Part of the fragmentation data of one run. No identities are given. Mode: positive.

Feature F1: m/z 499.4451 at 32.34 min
BIG PEAKS [33-100%] | 289.0894
MID-SIZE PEAKS [8-33%] | 414.1669	481.4293	482.4290
SMALL PEAKS [0-8%] | 428.3034	365.8701

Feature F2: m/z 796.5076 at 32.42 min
BIG PEAKS [33-100%] | 184.0730
MID-SIZE PEAKS [8-33%] | 266.2837	613.4789
SMALL PEAKS [0-8%] | 124.9996	364.2604	131.0853	117.0701	105.0700	146.9817	341.3021

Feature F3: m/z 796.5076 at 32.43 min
BIG PEAKS [33-100%] | 778.5129	655.6062	737.5712	753.5900
MID-SIZE PEAKS [8-33%] | 709.4862	681.9719	779.4969	673.6854	530.3437	754.3666

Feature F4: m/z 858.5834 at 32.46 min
BIG PEAKS [33-100%] | 840.6324
MID-SIZE PEAKS [8-33%] | 822.6082	718.6411	184.0050	673.6479	506.4592	771.6360	702.5485
SMALL PEAKS [0-8%] | 799.6034	574.1991

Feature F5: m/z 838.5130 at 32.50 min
BIG PEAKS [33-100%] | 820.5457	802.5216	697.4941	795.4889
MID-SIZE PEAKS [8-33%] | 779.4764	715.6406	777.5571
SMALL PEAKS [0-8%] | 679.5912	794.8773	184.0686

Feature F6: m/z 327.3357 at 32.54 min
BIG PEAKS [33-100%] | 98.9842	233.0360
MID-SIZE PEAKS [8-33%] | 257.2662	153.0696	215.0701	256.2636	164.9205	251.0466	174.9917	171.0799

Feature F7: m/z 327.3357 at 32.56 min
BIG PEAKS [33-100%] | 250.9563
MID-SIZE PEAKS [8-33%] | 281.3102	267.1489
SMALL PEAKS [0-8%] | 255.2385	205.0707	269.0535	174.9519	169.0861	292.2722	318.7058

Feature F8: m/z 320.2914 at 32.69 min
BIG PEAKS [33-100%] | 302.2314	303.2478
MID-SIZE PEAKS [8-33%] | 274.2611	236.0421	224.1733	150.0669	262.9303	170.1148	147.0058	161.0989

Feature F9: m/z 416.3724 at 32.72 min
BIG PEAKS [33-100%] | 398.2706	389.7924	328.9995	249.2422	361.2388	404.1966	245.0330	380.7202	364.1845
MID-SIZE PEAKS [8-33%] | 255.0028

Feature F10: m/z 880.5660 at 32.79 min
BIG PEAKS [33-100%] | 697.4997	184.0729
MID-SIZE PEAKS [8-33%] | 793.4739	509.2032	465.2343
SMALL PEAKS [0-8%] | 124.9995	821.4899	146.9813

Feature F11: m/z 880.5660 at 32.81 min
BIG PEAKS [33-100%] | 821.5447
MID-SIZE PEAKS [8-33%] | 793.5375	862.5988

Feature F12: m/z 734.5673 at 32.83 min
BIG PEAKS [33-100%] | 734.5651
SMALL PEAKS [0-8%] | 715.9089	654.4319	429.0800	184.1492	706.3721	713.1853	635.4581	549.7511	637.5471

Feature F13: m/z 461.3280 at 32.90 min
BIG PEAKS [33-100%] | 444.3318	443.3711	322.3305
MID-SIZE PEAKS [8-33%] | 378.2732	360.2782	208.0450
SMALL PEAKS [0-8%] | 206.0303

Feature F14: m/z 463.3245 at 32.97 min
BIG PEAKS [33-100%] | 445.3612	446.3388
MID-SIZE PEAKS [8-33%] | 444.4283	322.3112	380.3621	323.3356	379.3013
SMALL PEAKS [0-8%] | 362.2785	210.0492	208.0609

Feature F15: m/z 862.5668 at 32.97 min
BIG PEAKS [33-100%] | 721.4997	184.0731	775.5215	207.9977	819.4757
MID-SIZE PEAKS [8-33%] | 739.5122	703.4876	679.4922	120.9660
SMALL PEAKS [0-8%] | 801.4632

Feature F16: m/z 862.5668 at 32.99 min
BIG PEAKS [33-100%] | 819.4945	844.5796	775.6249	721.5751	739.5598
MID-SIZE PEAKS [8-33%] | 803.5450	677.6560	826.4545	592.2947	593.3328

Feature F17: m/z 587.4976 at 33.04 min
BIG PEAKS [33-100%] | 569.5790	393.3412	570.4996	542.4391
MID-SIZE PEAKS [8-33%] | 524.5508	529.3168	513.3695	499.3368	503.1723	508.9433

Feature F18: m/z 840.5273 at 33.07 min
BIG PEAKS [33-100%] | 184.0730
MID-SIZE PEAKS [8-33%] | 207.9976	341.3044	699.5143
SMALL PEAKS [0-8%] | 294.3145	681.5074	657.5076

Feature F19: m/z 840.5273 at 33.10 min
BIG PEAKS [33-100%] | 822.5082
MID-SIZE PEAKS [8-33%] | 699.5734	804.6056	655.5728	797.4891	681.5549	781.5607
SMALL PEAKS [0-8%] | 663.6638	341.3305	207.9783

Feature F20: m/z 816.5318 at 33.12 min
BIG PEAKS [33-100%] | 798.5896	675.5278
MID-SIZE PEAKS [8-33%] | 757.4525	729.4183	780.5652	773.6980
SMALL PEAKS [0-8%] | 755.5229	631.5815	497.4107	772.4656

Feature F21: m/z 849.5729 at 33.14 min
BIG PEAKS [33-100%] | 219.1737	184.0729	350.1703
MID-SIZE PEAKS [8-33%] | 708.4731	762.4640
SMALL PEAKS [0-8%] | 185.0774	643.6635	621.3596	701.9241	817.6277

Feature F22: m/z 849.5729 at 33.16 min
BIG PEAKS [33-100%] | 786.5393	568.3545	831.6831	350.2324	849.5767	762.5685
MID-SIZE PEAKS [8-33%] | 664.6108	708.5515	806.6692	813.5728

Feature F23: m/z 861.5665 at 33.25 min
BIG PEAKS [33-100%] | 219.1736	163.1113	184.0727	107.0490
MID-SIZE PEAKS [8-33%] | 486.2228	592.2656	498.2180	380.1840	720.4847	207.9976

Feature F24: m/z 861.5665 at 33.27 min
BIG PEAKS [33-100%] | 592.1971	843.5817
MID-SIZE PEAKS [8-33%] | 648.2926	818.5537	498.2357
SMALL PEAKS [0-8%] | 720.6915	842.9293	802.6255	486.0174	212.9996

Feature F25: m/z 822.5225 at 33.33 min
BIG PEAKS [33-100%] | 804.5327
MID-SIZE PEAKS [8-33%] | 681.6113	779.5061	786.5964	184.0021	392.3195	778.8152	431.3259	413.2752	604.4001

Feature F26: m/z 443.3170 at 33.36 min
BIG PEAKS [33-100%] | 425.1807	426.3104	398.4205	416.4175
MID-SIZE PEAKS [8-33%] | 384.9553	360.2369	233.2746	335.2774	205.2202	383.3535

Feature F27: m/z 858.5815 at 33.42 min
BIG PEAKS [33-100%] | 840.5654	673.5560
MID-SIZE PEAKS [8-33%] | 771.5096	524.4119	822.6232	183.9710
SMALL PEAKS [0-8%] | 651.4685	717.5551	815.7198	841.5155

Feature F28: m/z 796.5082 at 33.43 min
BIG PEAKS [33-100%] | 184.0729
MID-SIZE PEAKS [8-33%] | 266.2836	364.2613	655.4882	613.4805	796.5189
SMALL PEAKS [0-8%] | 185.0766	315.1933	341.3032

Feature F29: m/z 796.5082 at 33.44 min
BIG PEAKS [33-100%] | 778.5498	655.5386
MID-SIZE PEAKS [8-33%] | 737.6508	433.3051	364.3036	760.5819	184.0538	637.5925	556.4553	667.6825

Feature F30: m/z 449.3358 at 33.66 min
BIG PEAKS [33-100%] | 431.4016
MID-SIZE PEAKS [8-33%] | 432.4623	389.3279	405.1916
SMALL PEAKS [0-8%] | 385.3617	433.2548	419.9308

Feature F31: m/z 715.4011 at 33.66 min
BIG PEAKS [33-100%] | 715.4031	603.2776
MID-SIZE PEAKS [8-33%] | 659.3407	547.2153

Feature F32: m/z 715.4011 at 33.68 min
BIG PEAKS [33-100%] | 659.3602
MID-SIZE PEAKS [8-33%] | 603.2779

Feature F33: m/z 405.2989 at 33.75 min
BIG PEAKS [33-100%] | 388.2911	387.1790	261.2244
MID-SIZE PEAKS [8-33%] | 322.2751	208.1616	323.2977	127.1509	277.3201	347.3123	99.0569

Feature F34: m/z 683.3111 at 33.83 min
BIG PEAKS [33-100%] | 666.3256
MID-SIZE PEAKS [8-33%] | 665.5361	674.3528	664.5207	638.7764	597.9809	586.0720	350.7580	623.3773
SMALL PEAKS [0-8%] | 620.6304

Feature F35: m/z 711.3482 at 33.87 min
BIG PEAKS [33-100%] | 693.6085	692.5055	653.2087
MID-SIZE PEAKS [8-33%] | 613.7665	676.0287	677.5052	381.4153	651.2970	447.2643	587.6316

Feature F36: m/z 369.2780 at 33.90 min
BIG PEAKS [33-100%] | 327.0745	351.3096	243.2075	287.2843	313.2572	233.2672	257.2260	203.2063
MID-SIZE PEAKS [8-33%] | 259.3099	309.1387

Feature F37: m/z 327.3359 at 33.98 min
BIG PEAKS [33-100%] | 98.9841	233.0357	153.0695
MID-SIZE PEAKS [8-33%] | 251.0465	229.1005	164.9200	152.0616	234.0387	228.0928	174.9915

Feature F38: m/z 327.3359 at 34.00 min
BIG PEAKS [33-100%] | 250.9042
MID-SIZE PEAKS [8-33%] | 309.1754	281.2132	175.0232	310.2845
SMALL PEAKS [0-8%] | 177.2090	283.2012	299.3353	227.0226	239.2495

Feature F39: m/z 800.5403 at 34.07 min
BIG PEAKS [33-100%] | 184.0729
MID-SIZE PEAKS [8-33%] | 294.3147	392.2920	373.2373	251.1258
SMALL PEAKS [0-8%] | 391.2466	189.1265	129.0545	299.1998	659.4557

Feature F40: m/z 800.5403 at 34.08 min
BIG PEAKS [33-100%] | 782.5684
MID-SIZE PEAKS [8-33%] | 800.5433	524.4880	764.6238	659.6102	392.2532	184.0863
SMALL PEAKS [0-8%] | 642.2517	373.3176

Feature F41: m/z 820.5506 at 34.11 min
BIG PEAKS [33-100%] | 184.0037	802.5588	777.5476
MID-SIZE PEAKS [8-33%] | 761.6051	679.4982	697.4797
SMALL PEAKS [0-8%] | 722.6461	637.5479	496.3122

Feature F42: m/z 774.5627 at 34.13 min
BIG PEAKS [33-100%] | 756.5272	184.0111	774.5604
MID-SIZE PEAKS [8-33%] | 731.5242	715.3182	633.5342
SMALL PEAKS [0-8%] | 634.1616	591.4965	676.5239	694.5414

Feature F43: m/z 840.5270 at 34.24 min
BIG PEAKS [33-100%] | 184.0731
MID-SIZE PEAKS [8-33%] | 207.9978	699.5134	341.3044	681.5031
SMALL PEAKS [0-8%] | 779.4841	633.5803

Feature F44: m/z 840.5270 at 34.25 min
BIG PEAKS [33-100%] | 822.5491	699.5764
MID-SIZE PEAKS [8-33%] | 804.5375	655.6448	781.6161	797.6759	717.6346
SMALL PEAKS [0-8%] | 681.6119	753.6089	522.4224

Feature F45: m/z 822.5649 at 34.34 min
BIG PEAKS [33-100%] | 804.5670
MID-SIZE PEAKS [8-33%] | 681.4973	779.4832	763.5742	699.5607
SMALL PEAKS [0-8%] | 183.9348	786.5952	761.7083	764.5854

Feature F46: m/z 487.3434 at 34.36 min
BIG PEAKS [33-100%] | 470.3427	469.3910	348.3069
MID-SIZE PEAKS [8-33%] | 404.2846
SMALL PEAKS [0-8%] | 386.2834	208.0526	471.3100

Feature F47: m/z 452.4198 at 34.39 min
BIG PEAKS [33-100%] | 174.1486
MID-SIZE PEAKS [8-33%] | 196.1314	128.9534
SMALL PEAKS [0-8%] | 296.9562	221.1103	188.0831	110.8906	197.1950	415.4718	113.9954

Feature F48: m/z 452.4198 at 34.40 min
BIG PEAKS [33-100%] | 407.2806	434.4073	435.3174
MID-SIZE PEAKS [8-33%] | 388.7213	406.4153	389.3513	239.0058	394.3104	392.3188	380.0804

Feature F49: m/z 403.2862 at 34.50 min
BIG PEAKS [33-100%] | 386.2757	320.1928
MID-SIZE PEAKS [8-33%] | 206.0627	170.0358

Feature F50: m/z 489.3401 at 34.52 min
BIG PEAKS [33-100%] | 471.3643	472.3344	470.3662
MID-SIZE PEAKS [8-33%] | 348.3019	406.2773	349.3265	473.3289	405.3035
SMALL PEAKS [0-8%] | 388.2480	210.0110

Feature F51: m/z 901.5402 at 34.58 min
BIG PEAKS [33-100%] | 815.5303	883.6464	641.4814
MID-SIZE PEAKS [8-33%] | 716.7047	816.5645	843.6320	525.8882	618.0652	814.5217	847.8000

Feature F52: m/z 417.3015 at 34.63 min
BIG PEAKS [33-100%] | 400.3006	334.2272
MID-SIZE PEAKS [8-33%] | 206.0086	170.0664
SMALL PEAKS [0-8%] | 401.2301

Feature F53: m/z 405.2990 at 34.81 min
BIG PEAKS [33-100%] | 388.2898	387.2698	289.0639	247.1106	275.0392	149.0755	261.0995
MID-SIZE PEAKS [8-33%] | 319.7888	322.3511	373.4319

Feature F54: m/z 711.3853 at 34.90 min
BIG PEAKS [33-100%] | 692.5089	655.1025	679.5256	613.5936	549.6802	647.4397	588.3755	612.8254	693.7053	651.1774

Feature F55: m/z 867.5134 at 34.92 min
BIG PEAKS [33-100%] | 849.5304	385.2511
MID-SIZE PEAKS [8-33%] | 695.4679	682.6145	831.5457	483.2773	824.6364
SMALL PEAKS [0-8%] | 850.5353	780.7131	769.4893

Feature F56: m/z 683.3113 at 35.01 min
BIG PEAKS [33-100%] | 666.4210	665.5358	638.5818	343.3126	640.5463	399.2892
MID-SIZE PEAKS [8-33%] | 570.6000	539.4234	327.3257	627.6775

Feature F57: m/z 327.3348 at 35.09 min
BIG PEAKS [33-100%] | 98.9841	233.0355	153.0697	284.2943
MID-SIZE PEAKS [8-33%] | 251.0458	285.2976	229.1005	228.0932	234.0390	215.0252

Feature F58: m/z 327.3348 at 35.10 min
BIG PEAKS [33-100%] | 250.9467
MID-SIZE PEAKS [8-33%] | 309.2588	281.2564
SMALL PEAKS [0-8%] | 175.0655	282.2607	239.1316	267.2720

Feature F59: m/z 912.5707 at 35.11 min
BIG PEAKS [33-100%] | 509.2036	510.2063	528.2170	527.2136
MID-SIZE PEAKS [8-33%] | 176.9919	385.2727	124.9374	825.4482
SMALL PEAKS [0-8%] | 584.2460	374.2148

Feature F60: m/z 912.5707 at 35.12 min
BIG PEAKS [33-100%] | 509.2546	510.2652
MID-SIZE PEAKS [8-33%] | 385.2545
SMALL PEAKS [0-8%] | 825.6127	511.2269	894.5139

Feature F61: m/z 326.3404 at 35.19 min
BIG PEAKS [33-100%] | 326.3411
SMALL PEAKS [0-8%] | 233.0366	153.0692

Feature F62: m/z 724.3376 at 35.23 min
BIG PEAKS [33-100%] | 625.6462	626.5247	705.6801	706.6538	497.1495	665.8771
MID-SIZE PEAKS [8-33%] | 603.4373	683.4232	583.4701	584.8915

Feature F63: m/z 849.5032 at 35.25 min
BIG PEAKS [33-100%] | 831.6704	385.2967
MID-SIZE PEAKS [8-33%] | 725.5972	726.6516	790.7032	806.5601	757.5236	664.5740	387.2897	465.2502

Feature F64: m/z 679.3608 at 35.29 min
BIG PEAKS [33-100%] | 660.4483	669.9228	661.5739	594.1005	491.3221
MID-SIZE PEAKS [8-33%] | 408.3515	531.2697	203.1389	309.3377	647.4519

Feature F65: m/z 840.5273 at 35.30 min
BIG PEAKS [33-100%] | 184.0730
MID-SIZE PEAKS [8-33%] | 341.3042	207.9976
SMALL PEAKS [0-8%] | 155.0101	699.5135

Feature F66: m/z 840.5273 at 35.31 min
BIG PEAKS [33-100%] | 822.5623
MID-SIZE PEAKS [8-33%] | 781.5157	699.5438	804.7103	500.2611	655.5729
SMALL PEAKS [0-8%] | 681.5518	753.6401	620.4918	742.6139

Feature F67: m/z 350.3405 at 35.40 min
BIG PEAKS [33-100%] | 333.2908	315.3529
MID-SIZE PEAKS [8-33%] | 265.1901	332.3096	290.2242	266.3304	252.2155	280.2995	238.2487	276.2392

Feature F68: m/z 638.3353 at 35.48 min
BIG PEAKS [33-100%] | 582.2456	526.1835
MID-SIZE PEAKS [8-33%] | 621.3111	393.0865	581.2362	394.0886	525.1803
SMALL PEAKS [0-8%] | 337.0221

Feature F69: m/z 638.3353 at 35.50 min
BIG PEAKS [33-100%] | 582.3586
MID-SIZE PEAKS [8-33%] | 581.3361
SMALL PEAKS [0-8%] | 526.2871

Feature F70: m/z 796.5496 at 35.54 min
BIG PEAKS [33-100%] | 184.0119	737.5651
MID-SIZE PEAKS [8-33%] | 655.5784	613.5826	778.5154
SMALL PEAKS [0-8%] | 753.4840

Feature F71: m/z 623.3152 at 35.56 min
BIG PEAKS [33-100%] | 623.3158
MID-SIZE PEAKS [8-33%] | 434.1570	435.1591
SMALL PEAKS [0-8%] | 433.1531	147.1166	244.9971	378.0949	148.1199	379.0971	377.0903

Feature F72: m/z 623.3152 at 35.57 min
BIG PEAKS [33-100%] | 623.3228
MID-SIZE PEAKS [8-33%] | 567.2819	435.1524	434.1565	511.2002
SMALL PEAKS [0-8%] | 566.3174	510.2202	433.1631	336.2524	337.1724

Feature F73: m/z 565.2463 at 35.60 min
BIG PEAKS [33-100%] | 509.1657
MID-SIZE PEAKS [8-33%] | 335.1683	271.1758
SMALL PEAKS [0-8%] | 453.1528	279.0714

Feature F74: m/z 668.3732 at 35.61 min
BIG PEAKS [33-100%] | 623.3149
MID-SIZE PEAKS [8-33%] | 511.1906	510.1888	455.1278	280.1176	434.1564	622.3129	454.1255	224.0547	223.0513

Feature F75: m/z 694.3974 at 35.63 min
BIG PEAKS [33-100%] | 638.4119	510.5123	692.2795	452.2040	553.4958	429.6512
MID-SIZE PEAKS [8-33%] | 652.8914	454.2841	511.5053	590.3676

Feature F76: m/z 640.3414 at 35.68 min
BIG PEAKS [33-100%] | 623.0791	584.3463	376.0841	583.0388	514.4086	404.2493	342.2800	603.5717
MID-SIZE PEAKS [8-33%] | 301.2413	295.1936

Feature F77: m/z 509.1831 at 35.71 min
BIG PEAKS [33-100%] | 453.1265
MID-SIZE PEAKS [8-33%] | 223.0211	279.0811
SMALL PEAKS [0-8%] | 397.0527

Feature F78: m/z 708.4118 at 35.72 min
BIG PEAKS [33-100%] | 299.1614	433.4841	690.5767	587.8915	521.2792	652.7893	206.0690	619.3885

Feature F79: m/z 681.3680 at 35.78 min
BIG PEAKS [33-100%] | 622.2998	477.2513	323.1444	561.8671	637.6711	649.5495
MID-SIZE PEAKS [8-33%] | 341.3451	525.5110	202.0365	583.5998

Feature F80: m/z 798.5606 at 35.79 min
BIG PEAKS [33-100%] | 780.7727	739.4847
MID-SIZE PEAKS [8-33%] | 657.5679	701.7374	754.6664	342.9644	342.3396	656.5836	683.2822	378.3256

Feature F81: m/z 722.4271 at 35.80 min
BIG PEAKS [33-100%] | 477.5217	704.5917	392.4158	624.6695	221.2603	651.3278	424.3806	367.0904	705.2693	598.9673

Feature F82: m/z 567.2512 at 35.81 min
BIG PEAKS [33-100%] | 567.2536
MID-SIZE PEAKS [8-33%] | 511.1903	378.0948	379.0958	455.1275	280.1161	510.1842
SMALL PEAKS [0-8%] | 377.0898	223.0513	216.1456

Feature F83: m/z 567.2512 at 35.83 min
BIG PEAKS [33-100%] | 511.2317
MID-SIZE PEAKS [8-33%] | 510.1912	336.2241
SMALL PEAKS [0-8%] | 455.2336	335.3112	272.1879	378.1917	337.1957	509.1703

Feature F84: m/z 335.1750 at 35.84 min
BIG PEAKS [33-100%] | 279.1191	243.2600	271.3230	223.0828
MID-SIZE PEAKS [8-33%] | 277.2117	215.1633
SMALL PEAKS [0-8%] | 281.1799	213.2706	249.1310	193.0800

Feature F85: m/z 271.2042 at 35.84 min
BIG PEAKS [33-100%] | 215.1787	159.0417
MID-SIZE PEAKS [8-33%] | 121.1581	241.2645
SMALL PEAKS [0-8%] | 119.1421	201.1094

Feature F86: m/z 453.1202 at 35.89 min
BIG PEAKS [33-100%] | 223.0520	453.1225	397.0601
MID-SIZE PEAKS [8-33%] | 241.0625	279.1147
SMALL PEAKS [0-8%] | 159.0806	297.1252	175.0156

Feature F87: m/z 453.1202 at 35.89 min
BIG PEAKS [33-100%] | 397.0177
MID-SIZE PEAKS [8-33%] | 222.9938
SMALL PEAKS [0-8%] | 279.0958

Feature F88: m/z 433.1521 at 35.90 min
BIG PEAKS [33-100%] | 377.0557
MID-SIZE PEAKS [8-33%] | 320.9926	279.0784	245.0042	215.0675
SMALL PEAKS [0-8%] | 222.9626

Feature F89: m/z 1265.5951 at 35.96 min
BIG PEAKS [33-100%] | 644.4099	643.4046	645.2958

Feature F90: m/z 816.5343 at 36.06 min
BIG PEAKS [33-100%] | 184.0729	341.3044
MID-SIZE PEAKS [8-33%] | 142.0262	299.2008	185.0765	257.1894	395.3147
SMALL PEAKS [0-8%] | 310.3073	657.5050	121.0648

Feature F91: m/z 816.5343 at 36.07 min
BIG PEAKS [33-100%] | 798.4934	675.6156	801.2249	620.4480	657.5539	780.5786
MID-SIZE PEAKS [8-33%] | 465.2038	814.1698	548.2847	602.6069

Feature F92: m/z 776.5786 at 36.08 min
BIG PEAKS [33-100%] | 758.6195
MID-SIZE PEAKS [8-33%] | 184.0597	643.3099	653.0574	436.2802	392.4738	325.1875	510.3719
SMALL PEAKS [0-8%] | 622.7023	336.1336

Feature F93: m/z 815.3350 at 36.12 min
BIG PEAKS [33-100%] | 730.9564	771.7489	674.5991	797.5172	522.2568	421.1614	512.3076	482.1880
MID-SIZE PEAKS [8-33%] | 473.1679	607.5621

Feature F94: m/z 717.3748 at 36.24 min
BIG PEAKS [33-100%] | 699.5424	698.4362	498.3032	633.2972	684.1772	575.5443	635.9823	629.4901	663.6384
MID-SIZE PEAKS [8-33%] | 673.4746

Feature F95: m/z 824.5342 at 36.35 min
BIG PEAKS [33-100%] | 184.0729
MID-SIZE PEAKS [8-33%] | 568.2404	389.2050	485.2069	167.9791	480.2436	665.5112	341.3031	294.3141
SMALL PEAKS [0-8%] | 185.0766

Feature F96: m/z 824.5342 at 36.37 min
BIG PEAKS [33-100%] | 806.5657
MID-SIZE PEAKS [8-33%] | 683.6494	568.2523	765.5159	788.6068	433.3424	665.4852
SMALL PEAKS [0-8%] | 781.6030	392.2546	184.0848

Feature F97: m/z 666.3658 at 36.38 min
BIG PEAKS [33-100%] | 621.3094	509.1845
MID-SIZE PEAKS [8-33%] | 565.2465	335.1761	279.1140	453.1211
SMALL PEAKS [0-8%] | 271.2051	433.1530	223.0513

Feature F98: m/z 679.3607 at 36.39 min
BIG PEAKS [33-100%] | 661.6046	623.2462
MID-SIZE PEAKS [8-33%] | 660.5389	622.1673	662.4680	327.1012	597.6085	554.5798	549.5677	506.4845

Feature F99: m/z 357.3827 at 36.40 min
BIG PEAKS [33-100%] | 339.2756	245.1404	115.1142
MID-SIZE PEAKS [8-33%] | 340.2457	269.2108	257.0720	311.2147	274.9334	265.1988	325.3667

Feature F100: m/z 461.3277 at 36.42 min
BIG PEAKS [33-100%] | 444.3184	443.3525	461.3326
MID-SIZE PEAKS [8-33%] | 322.3178	378.2819	208.0292	360.2293
SMALL PEAKS [0-8%] | 445.3063	206.0999

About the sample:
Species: Mus musculus
Mass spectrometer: LTQ Orbitrap Velos
Strain: C57BL/6J
Method: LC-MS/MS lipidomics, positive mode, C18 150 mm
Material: brain cortex
Extract: MPLEx chloroform/methanol, lipid phase
Treatment: wild-type West Nile virus
Time: 1 days
Dataset: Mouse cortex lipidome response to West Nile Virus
